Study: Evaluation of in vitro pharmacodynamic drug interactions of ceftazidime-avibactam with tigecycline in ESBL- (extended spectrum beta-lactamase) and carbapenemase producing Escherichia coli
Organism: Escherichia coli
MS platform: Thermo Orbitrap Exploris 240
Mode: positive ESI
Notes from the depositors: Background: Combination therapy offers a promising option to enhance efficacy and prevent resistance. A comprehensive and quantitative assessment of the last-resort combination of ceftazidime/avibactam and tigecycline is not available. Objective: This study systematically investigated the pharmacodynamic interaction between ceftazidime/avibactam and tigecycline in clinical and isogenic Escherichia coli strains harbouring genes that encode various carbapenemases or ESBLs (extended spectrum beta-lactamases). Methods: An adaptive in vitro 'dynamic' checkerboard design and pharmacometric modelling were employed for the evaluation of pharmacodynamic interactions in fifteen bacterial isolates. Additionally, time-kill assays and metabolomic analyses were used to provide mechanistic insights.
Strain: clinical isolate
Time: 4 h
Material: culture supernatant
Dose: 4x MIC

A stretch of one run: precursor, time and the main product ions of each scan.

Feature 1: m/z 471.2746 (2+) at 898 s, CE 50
107.8021 ... 11
110.0715 ... 27
129.1011 ... 13
173.1279 ... 12
173.8299 ... 12
175.9194 ... 10
228.3969 ... 39
228.4289 ... 100

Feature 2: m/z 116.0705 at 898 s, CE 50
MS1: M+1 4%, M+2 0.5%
70.0650 ... 100
116.0705 ... 20

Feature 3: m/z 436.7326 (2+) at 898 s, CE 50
101.0715 ... 12
129.1018 ... 54
149.3592 ... 8
228.3961 ... 26
228.4280 ... 100
331.2094 ... 19
352.4097 ... 10
372.7037 ... 15
446.2372 ... 20
615.3969 ... 9
631.3516 ... 27
869.4570 ... 11

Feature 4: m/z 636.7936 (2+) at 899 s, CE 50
187.6496 ... 21
228.4056 ... 100
228.4366 ... 38

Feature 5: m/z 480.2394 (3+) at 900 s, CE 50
174.2180 ... 37
203.0204 ... 41
228.4124 ... 100
395.1400 ... 42
833.1938 ... 41
1300.5162 ... 44

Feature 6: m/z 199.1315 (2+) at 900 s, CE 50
55.8326 ... 13
59.2434 ... 13
60.5023 ... 15
67.0022 ... 13
69.0698 ... 19
70.0648 ... 20
74.0964 ... 14
82.0490 ... 13
84.0808 ... 48
86.0961 ... 100
110.0709 ... 62
145.2854 ... 12
156.0768 ... 65
228.4066 ... 15
228.4299 ... 18
369.6677 ... 13

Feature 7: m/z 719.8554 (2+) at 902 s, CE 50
151.0114 ... 17
228.4070 ... 100
502.0187 ... 24
719.8563 ... 39
900.5632 ... 23
1077.7349 ... 23

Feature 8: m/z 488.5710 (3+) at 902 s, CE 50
228.4100 ... 100
228.4418 ... 14
723.1172 ... 5

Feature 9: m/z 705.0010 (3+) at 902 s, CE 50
228.3869 ... 86
228.4017 ... 100
228.4420 ... 46
228.4539 ... 83
660.8370 ... 29
1030.8064 ... 28

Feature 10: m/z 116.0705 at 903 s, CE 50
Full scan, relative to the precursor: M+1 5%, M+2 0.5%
70.0650 ... 100
116.0705 ... 19

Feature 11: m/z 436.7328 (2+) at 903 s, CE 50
101.0710 ... 31
103.9935 ... 17
118.8790 ... 14
125.6592 ... 15
129.1028 ... 78
149.3624 ... 17
228.4096 ... 100
288.2537 ... 17
337.8933 ... 15
370.2472 ... 15
372.7020 ... 23
446.2344 ... 31
466.0068 ... 16
630.2642 ... 20
631.3497 ... 29

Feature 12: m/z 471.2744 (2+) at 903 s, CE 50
129.1023 ... 24
173.1292 ... 17
228.4058 ... 100
228.4364 ... 39
737.1662 ... 21

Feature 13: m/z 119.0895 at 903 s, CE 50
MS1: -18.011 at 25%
69.7380 ... 63
73.0841 ... 96
84.0812 ... 100
103.0542 ... 65

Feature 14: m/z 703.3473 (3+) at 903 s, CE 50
228.3998 ... 68
228.4314 ... 100
252.7603 ... 22
497.8463 ... 19
546.0460 ... 21
615.1977 ... 23
703.3425 ... 44
756.6121 ... 23
1114.2739 ... 28

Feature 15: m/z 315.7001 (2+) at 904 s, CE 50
70.0652 ... 12
72.0807 ... 41
78.1564 ... 8
84.0806 ... 100
112.9623 ... 6
129.1024 ... 9
131.0804 ... 6
158.0940 ... 7
175.1186 ... 9
201.1245 ... 7
228.4249 ... 11
407.2153 ... 7
502.2976 ... 14

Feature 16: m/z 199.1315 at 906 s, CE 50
45.4803 ... 53
46.6621 ... 49
48.2319 ... 43
56.8127 ... 50
70.6336 ... 43
72.0810 ... 51
73.1022 ... 43
86.0968 ... 100

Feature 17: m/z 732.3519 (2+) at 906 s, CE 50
228.3980 ... 80
228.4284 ... 100
479.8669 ... 48
732.3580 ... 99
783.3832 ... 54
1078.7815 ... 56

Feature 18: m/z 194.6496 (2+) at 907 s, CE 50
56.0496 ... 6
66.9579 ... 6
70.0651 ... 7
84.0807 ... 59
86.0962 ... 7
94.6827 ... 6
130.0855 ... 7
135.0440 ... 9
137.9228 ... 6
142.3579 ... 6
167.0823 ... 6
202.6286 ... 6
228.4238 ... 100

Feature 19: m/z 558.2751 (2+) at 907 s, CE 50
228.4025 ... 94
228.4319 ... 100
372.7075 ... 66
606.7679 ... 54
744.3992 ... 85

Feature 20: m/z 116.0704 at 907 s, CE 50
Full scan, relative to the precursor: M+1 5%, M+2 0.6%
70.0650 ... 100
116.0705 ... 20

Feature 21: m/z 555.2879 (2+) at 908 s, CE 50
149.0723 ... 14
155.5095 ... 13
197.9139 ... 13
198.4130 ... 11
228.4010 ... 91
228.4333 ... 100
232.6894 ... 15
316.4417 ... 12
570.1819 ... 16

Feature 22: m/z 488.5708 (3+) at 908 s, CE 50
177.0158 ... 10
228.3952 ... 10
228.4175 ... 100

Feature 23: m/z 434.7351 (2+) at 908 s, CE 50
127.0868 ... 9
228.3936 ... 12
228.4242 ... 100

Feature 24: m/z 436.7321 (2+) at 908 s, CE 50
104.2924 ... 10
122.2636 ... 12
129.1017 ... 17
156.8393 ... 10
228.4088 ... 100
228.4390 ... 19

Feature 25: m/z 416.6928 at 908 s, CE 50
65.9815 ... 47
70.0652 ... 100
84.0809 ... 57
84.8795 ... 43
215.9435 ... 53

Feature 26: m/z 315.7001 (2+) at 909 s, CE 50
68.3784 ... 6
72.0806 ... 33
83.7084 ... 6
84.0807 ... 100
113.6631 ... 6
116.0717 ... 6
129.1019 ... 7
147.4220 ... 6
153.4957 ... 6
162.4854 ... 6
166.0462 ... 6
228.4031 ... 30
228.4351 ... 19
247.4253 ... 6
502.2988 ... 9
537.2568 ... 6

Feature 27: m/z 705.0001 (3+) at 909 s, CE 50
193.0592 ... 27
221.4786 ... 25
228.4140 ... 100
228.4406 ... 24
322.2831 ... 24
462.8609 ... 24
683.3153 ... 27
840.4562 ... 25
1633.7560 ... 33
1699.9667 ... 29

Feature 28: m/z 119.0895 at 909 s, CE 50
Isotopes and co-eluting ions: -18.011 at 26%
50.9019 ... 33
67.0665 ... 35
72.0813 ... 37
73.0842 ... 100

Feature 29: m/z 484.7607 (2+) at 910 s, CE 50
129.1027 ... 52
153.3520 ... 31
191.0927 ... 35
228.4018 ... 100
228.4345 ... 84
438.2670 ... 27
530.9500 ... 36
767.7702 ... 29
969.4349 ... 34

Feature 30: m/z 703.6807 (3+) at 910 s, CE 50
228.4177 ... 100
335.9295 ... 11
357.0875 ... 11
703.6833 ... 27
1077.2297 ... 12

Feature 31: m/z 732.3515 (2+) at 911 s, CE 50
152.8328 ... 18
155.0826 ... 27
228.3976 ... 27
228.4283 ... 85
247.6259 ... 22
249.5513 ... 19
358.3224 ... 19
582.3018 ... 42
732.3563 ... 100
950.4826 ... 30
1088.6193 ... 20
1327.0228 ... 18

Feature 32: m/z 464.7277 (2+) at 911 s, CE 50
129.1024 ... 39
186.6969 ... 23
228.4258 ... 100
275.6626 ... 23
295.3448 ... 25
334.9893 ... 23
576.5516 ... 23

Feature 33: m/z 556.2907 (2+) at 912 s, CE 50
228.4025 ... 100
228.4420 ... 50
228.4581 ... 47
262.5096 ... 28
442.7639 ... 26

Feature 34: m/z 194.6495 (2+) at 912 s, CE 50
55.9866 ... 4
60.2761 ... 5
84.0807 ... 100
86.0964 ... 45
98.0600 ... 5
123.6902 ... 5
129.1026 ... 11
130.0864 ... 7
147.1140 ... 5
203.2731 ... 4
228.4167 ... 23

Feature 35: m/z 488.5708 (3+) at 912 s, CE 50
171.0767 ... 22
189.9479 ... 19
228.4033 ... 100
228.4350 ... 71
256.6804 ... 20
258.5471 ... 21
453.8281 ... 21
639.8078 ... 27
667.5313 ... 19
766.3442 ... 21

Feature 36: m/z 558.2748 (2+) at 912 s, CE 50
120.3837 ... 7
166.1903 ... 7
206.3991 ... 7
228.4234 ... 100
364.0648 ... 8
426.7895 ... 8

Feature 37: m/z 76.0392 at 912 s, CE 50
59.0675 ... 100

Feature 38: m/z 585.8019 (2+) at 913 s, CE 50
133.2274 ... 9
136.5337 ... 8
201.7859 ... 9
228.3952 ... 18
228.4261 ... 100
285.7223 ... 9
393.3243 ... 9
487.0638 ... 9
495.7593 ... 9
1128.4265 ... 11

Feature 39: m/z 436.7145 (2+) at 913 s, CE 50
161.4751 ... 27
217.2467 ... 25
228.4024 ... 100
228.4343 ... 88
273.4746 ... 23

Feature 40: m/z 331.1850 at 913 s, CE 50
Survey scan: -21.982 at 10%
55.0542 ... 54
70.0649 ... 95
72.0806 ... 45
82.0650 ... 87
84.0808 ... 100
86.0964 ... 63
108.8909 ... 37
128.0707 ... 60
224.2833 ... 40

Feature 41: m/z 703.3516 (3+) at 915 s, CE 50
185.5691 ... 18
228.4092 ... 100
263.1636 ... 20
267.2697 ... 17
657.3841 ... 18
703.3550 ... 57
781.3928 ... 24
1223.2932 ... 26
1738.4735 ... 20

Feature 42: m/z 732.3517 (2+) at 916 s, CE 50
171.0758 ... 21
172.7448 ... 12
228.4172 ... 38
258.0320 ... 13
351.3842 ... 14
582.3047 ... 19
639.8177 ... 20
732.3545 ... 100
950.4642 ... 20

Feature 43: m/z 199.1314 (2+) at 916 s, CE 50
57.8133 ... 14
64.6423 ... 13
70.0649 ... 17
74.0962 ... 19
84.0807 ... 100
86.0969 ... 34
110.0715 ... 32
156.0768 ... 27
228.4173 ... 95
321.6461 ... 14
361.6773 ... 15

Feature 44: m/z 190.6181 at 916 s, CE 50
84.0805 ... 100
86.0962 ... 16
110.0715 ... 56
156.0767 ... 41

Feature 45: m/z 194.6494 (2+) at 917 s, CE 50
70.0650 ... 10
84.0806 ... 100
84.1226 ... 5
86.0963 ... 45
91.3619 ... 5
129.1018 ... 11
130.0865 ... 5
137.4818 ... 4
147.1136 ... 7
147.9451 ... 5
181.7871 ... 5
216.0284 ... 5
228.4053 ... 23
228.4353 ... 10
326.1839 ... 5
344.1234 ... 6

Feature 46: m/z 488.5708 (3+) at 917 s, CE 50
228.4080 ... 100
228.4392 ... 23
275.7643 ... 8
280.6879 ... 7
959.4230 ... 7
1085.1219 ... 8
1125.9893 ... 8

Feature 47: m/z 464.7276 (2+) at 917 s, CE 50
133.5737 ... 31
140.9759 ... 30
158.3215 ... 30
228.4020 ... 100
228.4341 ... 80
306.2072 ... 34

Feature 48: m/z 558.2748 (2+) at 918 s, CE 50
129.1025 ... 19
228.4019 ... 100
228.4340 ... 91
331.2084 ... 17
846.8628 ... 14
1043.7051 ... 14

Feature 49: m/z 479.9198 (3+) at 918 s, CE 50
204.7112 ... 15
228.4173 ... 100
528.4744 ... 13

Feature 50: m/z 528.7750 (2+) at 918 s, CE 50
129.1018 ... 16
176.9431 ... 12
228.4176 ... 100
312.9613 ... 14
345.9168 ... 13

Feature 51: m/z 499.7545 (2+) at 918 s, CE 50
127.0867 ... 28
154.4480 ... 24
169.3319 ... 26
182.0906 ... 23
228.3751 ... 40
228.4266 ... 100
228.4469 ... 37
228.5016 ... 25
